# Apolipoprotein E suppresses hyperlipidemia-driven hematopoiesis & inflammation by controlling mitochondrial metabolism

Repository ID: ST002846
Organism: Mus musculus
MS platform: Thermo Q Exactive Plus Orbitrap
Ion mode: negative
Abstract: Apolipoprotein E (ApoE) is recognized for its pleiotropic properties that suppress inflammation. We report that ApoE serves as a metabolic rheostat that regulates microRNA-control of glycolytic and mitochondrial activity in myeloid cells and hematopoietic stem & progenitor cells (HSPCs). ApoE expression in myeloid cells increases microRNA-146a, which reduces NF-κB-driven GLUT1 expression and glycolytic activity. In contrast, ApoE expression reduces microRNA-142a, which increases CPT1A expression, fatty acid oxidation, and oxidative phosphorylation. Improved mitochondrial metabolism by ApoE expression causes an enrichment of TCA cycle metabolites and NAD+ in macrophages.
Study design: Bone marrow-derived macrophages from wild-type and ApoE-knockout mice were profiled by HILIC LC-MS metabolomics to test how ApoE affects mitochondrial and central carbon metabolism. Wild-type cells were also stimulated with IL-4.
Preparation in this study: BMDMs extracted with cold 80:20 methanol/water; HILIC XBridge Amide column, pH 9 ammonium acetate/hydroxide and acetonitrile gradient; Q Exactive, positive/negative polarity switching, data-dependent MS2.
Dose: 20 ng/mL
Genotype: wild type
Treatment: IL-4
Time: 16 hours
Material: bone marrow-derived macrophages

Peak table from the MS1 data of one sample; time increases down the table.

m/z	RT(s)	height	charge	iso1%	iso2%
304.0524	175	5.9e4	-	-	-
865.5107	177	8.5e5	1	48	-
223.0287	177	8.4e5	-	-	-
240.0588	177	7.6e5	1	9	-
867.5255	177	7.6e5	1	55	-
314.0781	177	5.7e5	-	-	-
241.0569	177	5.4e5	-	-	-
250.1452	177	5.3e5	-	-	-
315.0755	177	3.9e5	-	-	-
869.5401	177	3.8e5	1	50	29
841.5111	177	3.4e5	1	51	-
843.5260	177	3.3e5	1	40	-
353.2011	177	2.6e5	-	-	-
817.5086	177	2.2e5	1	62	-
465.2899	177	1.6e5	-	-	-
845.5410	177	1.6e5	-	-	-
327.1457	177	1.1e5	-	-	-
134.8892	177	9.7e4	-	-	-
215.0387	177	9.4e4	-	-	-
628.3274	177	7.3e4	-	-	-
221.0669	177	5.6e4	-	-	-
219.0877	177	4.9e4	-	-	-
819.5241	178	9.1e5	1	42	-
132.9004	178	7.2e5	-	-	-
225.0624	178	5.6e5	-	-	-
821.5384	178	3.9e5	1	59	29
249.1499	178	3.4e5	-	-	-
166.0407	178	3.3e5	-	-	-
653.3045	178	3.1e5	1	34	-
153.8689	178	2.4e5	-	-	-
795.5243	178	2.1e5	1	40	-
793.5089	178	1.8e5	-	-	-
149.0098	178	1.6e5	-	-	-
397.2273	178	1.3e5	-	-	-
138.8904	178	1.3e5	-	-	-
155.8659	178	1.2e5	-	-	-
443.2487	178	1.2e5	-	-	-
387.0981	178	1.2e5	-	-	-
251.1328	178	1.1e5	-	-	-
224.0281	178	9.7e4	-	-	-
225.0254	178	9.3e4	-	-	-
136.8633	178	8.8e4	-	-	-
102.0561	178	7.4e4	-	-	-
299.0811	178	7.1e4	-	-	-
180.0881	178	6.5e4	-	-	-
218.9865	178	6.4e4	-	-	-
349.2058	178	6.3e4	-	-	-
227.0593	178	6.3e4	-	-	-
297.1535	180	1.1e6	1	15	-
462.0687	180	8.7e5	1	20	-
259.1191	180	7.9e5	1	13	-
165.0195	180	2.3e5	-	-	-
275.0363	180	2.0e5	-	-	-
398.1050	180	1.7e5	-	-	-
240.0153	180	1.5e5	-	-	-
596.3360	180	1.4e5	-	-	-
547.2618	180	1.1e5	-	-	-
300.0681	180	1.0e5	-	-	-
237.1171	180	1.0e5	-	-	-
239.0668	180	9.9e4	-	-	-
323.2600	180	9.7e4	-	-	-
773.5397	180	9.5e4	-	-	-
200.8584	180	8.7e4	-	-	-
290.9973	180	7.6e4	-	-	-
373.0996	180	7.4e4	-	-	-
353.0497	180	6.4e4	-	-	-
180.0381	180	6.0e4	-	-	-
388.1564	182	1.3e6	1	27	-
273.1276	182	7.7e5	2	25	-
365.1404	182	7.4e5	1	20	-
194.9062	182	6.6e5	-	-	-
230.9972	182	5.6e5	-	-	-
294.0657	182	5.4e5	-	-	-
219.1757	182	5.3e5	-	-	-
196.8643	182	2.5e5	-	-	-
198.8614	182	2.4e5	-	-	-
236.9532	182	2.1e5	-	-	-
169.8342	182	2.1e5	-	-	-
250.9820	182	2.1e5	-	-	-
223.1013	182	1.9e5	-	-	-
195.9061	182	1.4e5	-	-	-
163.8407	182	1.3e5	-	-	-
226.0183	182	1.3e5	-	-	-
245.1034	182	1.3e5	-	-	-
271.0414	182	1.1e5	-	-	-
264.1611	182	1.1e5	-	-	-
242.1766	182	1.1e5	-	-	-
226.0725	182	1.1e5	-	-	-
165.8377	182	1.1e5	-	-	-
349.1694	182	1.0e5	-	-	-
327.0678	182	1.0e5	-	-	-
374.1412	182	9.8e4	-	-	-
203.0024	182	8.8e4	-	-	-
86.0001	182	8.7e4	-	-	-
158.9952	182	8.4e4	-	-	-
771.5250	182	7.8e4	-	-	-
277.0332	182	7.8e4	-	-	-
288.9094	182	7.3e4	-	-	-
170.8336	182	7.2e4	-	-	-
403.1928	182	6.3e4	-	-	-
164.8396	182	5.9e4	-	-	-
325.2390	182	5.2e4	-	-	-
168.9897	183	8.8e5	-	-	-
188.9867	183	6.9e5	-	-	-
212.9796	183	5.9e5	-	-	-
214.0725	183	5.7e5	-	-	-
221.1551	183	4.5e5	-	-	-
341.1615	183	3.8e5	1	20	-
297.2077	183	3.5e5	-	-	-
233.1550	183	3.4e5	-	-	-
390.2406	183	3.1e5	-	-	-
437.2413	183	3.0e5	-	-	-
325.3119	183	2.9e5	1	26	-
252.0738	183	2.9e5	-	-	-
279.1278	183	2.3e5	-	-	-
229.0543	183	2.3e5	-	-	-
405.2081	183	2.0e5	-	-	-
167.8372	183	1.9e5	-	-	-
393.2786	183	1.8e5	-	-	-
344.0139	183	1.6e5	-	-	-
404.1515	183	1.5e5	-	-	-
235.1707	183	1.5e5	-	-	-
367.3590	183	1.4e5	-	-	-
361.1882	183	1.4e5	-	-	-
399.3127	183	1.2e5	-	-	-
262.0361	183	1.1e5	-	-	-
212.0568	183	1.1e5	-	-	-
171.8318	183	1.1e5	-	-	-
346.0109	183	8.5e4	-	-	-
371.2813	183	8.3e4	-	-	-
385.2971	183	8.0e4	-	-	-
492.1812	183	7.5e4	-	-	-
311.2233	183	6.2e4	-	-	-
191.0564	183	5.1e4	-	-	-
307.1584	183	4.9e4	-	-	-
98.9558	183	4.8e4	-	-	-
415.3075	185	6.0e5	1	22	-
417.3233	185	5.9e5	1	29	-
209.0857	185	4.4e5	-	-	-
257.1763	185	3.5e5	-	-	-
416.0230	185	2.0e5	-	-	-
223.0203	185	2.0e5	-	-	-
417.2516	185	1.6e5	-	-	-
785.4805	185	1.6e5	1	54	-
413.2921	185	1.5e5	-	-	-
437.2915	185	1.4e5	-	-	-
300.1458	185	1.2e5	-	-	-
357.2655	185	1.1e5	-	-	-
254.9681	185	1.1e5	-	-	-
339.3276	185	1.0e5	-	-	-
242.0346	185	9.6e4	-	-	-
409.2603	185	9.3e4	-	-	-
385.2240	185	9.1e4	-	-	-
267.1968	185	7.2e4	-	-	-
351.1124	185	6.9e4	-	-	-
205.1601	185	6.6e4	-	-	-
295.1220	185	6.1e4	-	-	-
389.2919	187	7.4e5	1	21	-
183.0051	187	6.3e5	-	-	-
273.1711	187	4.6e5	-	-	-
92.9281	187	1.8e5	-	-	-
296.0451	187	1.7e5	-	-	-
194.0826	187	1.5e5	-	-	-
181.1601	187	1.3e5	-	-	-
325.2026	187	1.1e5	-	-	-
291.1453	188	1.1e6	-	-	-
214.0514	188	1.1e6	1	12	-
162.9827	188	7.7e5	-	-	-
243.1604	188	6.6e5	1	17	-
269.1761	188	6.2e5	1	17	-
283.0800	188	4.9e5	-	-	-
195.0701	188	2.5e5	-	-	-
297.0477	188	1.9e5	-	-	-
238.9943	188	1.7e5	-	-	-
191.1081	188	1.6e5	-	-	-
391.2629	188	1.5e5	-	-	-
345.1714	188	1.5e5	-	-	-
223.1344	188	1.5e5	-	-	-
259.1117	188	1.4e5	-	-	-
346.0296	188	1.2e5	-	-	-
228.0188	188	1.2e5	-	-	-
387.2764	188	1.1e5	-	-	-
355.1772	188	1.1e5	-	-	-
125.9004	188	9.2e4	-	-	-
425.2196	188	8.5e4	-	-	-
322.1881	188	8.2e4	-	-	-
182.0099	190	8.0e5	-	-	-
248.0204	190	7.2e5	1	17	-
473.2191	190	6.4e5	-	-	-
311.2961	190	4.7e5	-	-	-
658.5198	190	4.1e5	-	-	-
331.2649	190	3.8e5	-	-	-
297.2805	190	3.4e5	-	-	-
266.0794	190	3.3e5	-	-	-
309.2804	190	3.0e5	-	-	-
303.1605	190	2.2e5	-	-	-
167.1445	190	2.1e5	-	-	-
489.3260	190	2.0e5	-	-	-
155.0272	190	1.8e5	-	-	-
158.9103	190	1.8e5	-	-	-
181.0544	190	1.7e5	-	-	-
373.2605	190	1.6e5	-	-	-
434.2375	190	1.6e5	-	-	-
281.1438	190	1.4e5	-	-	-
265.1119	190	1.4e5	-	-	-
344.2451	190	1.3e5	-	-	-
286.1302	190	1.1e5	-	-	-
145.0508	190	8.6e4	-	-	-
349.1452	190	8.3e4	-	-	-
379.2531	192	1.3e6	1	22	-
239.1656	192	1.1e6	1	14	-
343.2862	192	1.0e6	1	21	-
329.2493	192	9.0e5	-	-	-
289.1297	192	9.0e5	-	-	-
255.1607	192	7.7e5	1	17	-
365.2683	192	7.6e5	1	24	-
381.2420	192	6.7e5	1	27	-
315.1819	192	5.2e5	-	-	-
305.2490	192	3.3e5	-	-	-
307.2648	192	1.9e5	-	-	-
186.0412	192	1.9e5	-	-	-
295.2648	192	1.2e5	-	-	-
433.2282	192	1.1e5	-	-	-
373.0461	192	8.6e4	-	-	-
282.1352	193	1.2e6	1	18	-
287.1060	193	7.6e5	-	-	-
445.2009	193	7.3e5	1	23	27
421.1564	193	7.2e5	1	21	37
421.1432	193	5.5e5	-	-	-
255.2443	193	4.1e5	-	-	-
341.2706	193	2.7e5	-	-	-
377.2375	193	2.5e5	-	-	-
447.1349	193	2.4e5	-	-	-
289.1028	193	2.2e5	-	-	-
423.1404	193	2.0e5	-	-	-
207.1029	193	1.8e5	-	-	-
243.1163	193	1.7e5	-	-	-
207.1393	193	1.4e5	-	-	-
197.1188	193	1.1e5	-	-	-
329.2703	193	9.3e4	-	-	-
399.2762	193	9.3e4	-	-	-
201.1500	193	9.0e4	-	-	-
387.2398	193	7.7e4	-	-	-
105.0194	193	7.2e4	-	-	-
309.2442	193	6.6e4	-	-	-
369.9811	195	1.0e6	-	-	-
182.0212	195	5.1e5	-	-	-
321.1326	195	4.7e5	-	-	-
154.0638	195	4.6e5	-	-	-
267.2333	195	4.6e5	-	-	-
311.1507	195	3.9e5	-	-	-
327.2546	195	3.4e5	-	-	-
337.1063	195	3.3e5	-	-	-
301.2176	195	3.0e5	-	-	-
641.4088	195	3.0e5	-	-	-
316.2136	195	2.9e5	-	-	-
241.5358	195	2.9e5	-	-	-
236.0968	195	2.4e5	-	-	-
254.8054	195	2.3e5	-	-	-
135.0202	195	2.3e5	-	-	-
263.1691	195	2.3e5	-	-	-
193.0873	195	2.2e5	-	-	-
60.2875	195	2.2e5	-	-	-
216.0150	195	2.0e5	-	-	-
323.2225	195	1.9e5	-	-	-
357.1502	195	1.9e5	-	-	-
540.5083	195	1.8e5	-	-	-
393.2685	195	1.6e5	-	-	-
139.0404	195	1.6e5	-	-	-
630.4887	195	1.5e5	-	-	-
121.0393	195	1.4e5	-	-	-
235.9739	195	1.0e5	-	-	-
129.0389	195	1.0e5	-	-	-
331.1564	195	9.2e4	-	-	-
120.0168	195	8.1e4	-	-	-
395.2459	195	7.2e4	-	-	-
511.4739	197	8.6e5	-	-	-
323.1486	197	6.0e5	-	-	-
299.2019	197	4.4e5	-	-	-
499.2920	197	3.9e5	-	-	-
255.6585	197	3.8e5	-	-	-
497.2757	197	3.2e5	-	-	-
301.2388	197	2.8e5	-	-	-
277.2174	197	2.7e5	-	-	-
339.1221	197	2.7e5	-	-	-
461.2945	197	2.5e5	-	-	-
63.8097	197	2.5e5	-	-	-
311.2598	197	2.5e5	-	-	-
327.1822	197	2.4e5	-	-	-
325.2755	197	2.0e5	-	-	-
300.1284	197	2.0e5	-	-	-
62.0110	197	1.7e5	-	-	-
248.9736	197	1.6e5	-	-	-
102.0197	197	1.3e5	-	-	-
291.2100	197	1.2e5	-	-	-
359.2448	197	1.1e5	-	-	-
359.2085	197	9.2e4	-	-	-
225.0625	198	9.0e5	-	-	-
165.0412	198	8.0e5	-	-	-
313.2391	198	4.1e5	-	-	-
345.2292	198	3.6e5	-	-	-
167.0386	198	3.4e5	-	-	-
235.0651	198	3.3e5	-	-	-
228.0518	198	3.3e5	-	-	-
251.2019	198	2.7e5	-	-	-
277.1583	198	1.3e5	-	-	-
232.9794	198	1.3e5	-	-	-
195.0877	198	1.2e5	-	-	-
241.2446	198	1.2e5	-	-	-
327.1453	198	1.2e5	-	-	-
62.0214	198	1.0e5	-	-	-
371.2448	198	9.1e4	-	-	-
121.9998	198	8.4e4	-	-	-
305.1763	198	8.3e4	-	-	-
253.1450	200	7.9e5	1	15	-
239.2021	200	6.4e5	-	-	-
461.1831	200	5.6e5	-	-	-
299.2234	200	5.5e5	-	-	-
287.2232	200	4.7e5	-	-	-
309.2057	200	3.4e5	-	-	-
323.1902	200	3.3e5	-	-	-
168.0306	200	2.6e5	-	-	-
149.9947	200	2.4e5	-	-	-
325.1788	200	2.2e5	-	-	-
302.1436	200	2.2e5	-	-	-
60.0182	200	1.8e5	-	-	-
241.0398	200	1.7e5	-	-	-
249.1863	200	1.6e5	-	-	-
293.1763	200	1.6e5	-	-	-
351.1125	200	1.2e5	-	-	-
209.9345	200	1.0e5	-	-	-
172.0256	200	9.7e4	-	-	-
393.2303	200	8.4e4	-	-	-
144.0458	202	1.0e6	-	-	-
237.1863	202	2.7e5	-	-	-
213.1757	202	1.5e5	-	-	-
125.0974	202	1.3e5	-	-	-
355.2498	202	1.1e5	-	-	-
225.1864	203	1.2e6	1	13	-
235.1377	203	1.1e6	1	14	-
151.0403	203	9.7e5	-	-	-
162.9032	203	6.7e5	-	-	-
169.0874	203	6.3e5	-	-	-
135.0454	203	6.1e5	-	-	-
309.1746	203	4.8e5	-	-	-
164.9002	203	4.6e5	-	-	-
273.2074	203	4.5e5	-	-	-
362.1730	203	4.2e5	-	-	-
311.1634	203	4.1e5	-	-	-
295.1896	203	3.7e5	-	-	-
281.1550	203	2.2e5	-	-	-
157.0061	203	9.8e4	-	-	-
113.0610	203	9.6e4	-	-	-
129.0560	205	1.0e6	-	-	-
148.9067	205	8.1e5	-	-	-
283.2284	205	7.7e5	1	22	-
279.1607	205	5.1e5	-	-	-
180.8793	205	3.6e5	-	-	-
297.1116	205	3.3e5	-	-	-
281.1371	205	3.1e5	-	-	-
291.1606	205	2.4e5	-	-	-
249.1174	205	2.4e5	-	-	-
313.2752	205	1.9e5	-	-	-
327.2911	205	1.9e5	-	-	-
405.1960	205	1.5e5	-	-	-
463.0275	205	1.4e5	-	-	-
153.0230	205	1.3e5	-	-	-
441.1725	205	1.2e5	-	-	-
341.2341	205	1.1e5	-	-	-
321.2442	205	1.1e5	-	-	-
136.0168	205	9.8e4	-	-	-
254.9683	205	7.4e4	-	-	-
259.1917	207	1.1e6	-	-	-
297.1479	207	8.8e5	-	-	-
281.1740	207	8.3e5	-	-	-
178.8808	207	7.7e5	-	-	-
155.8745	207	5.2e5	-	-	-
378.1680	207	2.7e5	-	-	-
199.4630	207	2.5e5	-	-	-
156.0670	207	2.3e5	-	-	-
157.8723	207	2.3e5	-	-	-
214.0360	207	1.8e5	-	-	-
235.1708	207	1.6e5	-	-	-
341.3067	207	1.3e5	-	-	-
272.1950	207	1.3e5	-	-	-
223.0651	207	1.3e5	-	-	-
94.9807	207	1.2e5	-	-	-
137.8921	207	7.1e4	-	-	-
252.8001	207	6.4e4	-	-	-
169.8342	208	3.4e5	-	-	-
199.1782	208	3.2e5	-	-	-
221.1222	208	3.0e5	-	-	-
246.8048	208	2.8e5	-	-	-
365.2011	208	2.8e5	-	-	-
233.1551	208	2.7e5	-	-	-
267.1392	208	2.4e5	-	-	-
351.2161	208	2.2e5	-	-	-
244.8071	208	2.1e5	-	-	-
405.2319	208	2.0e5	-	-	-
367.1898	208	1.9e5	-	-	-
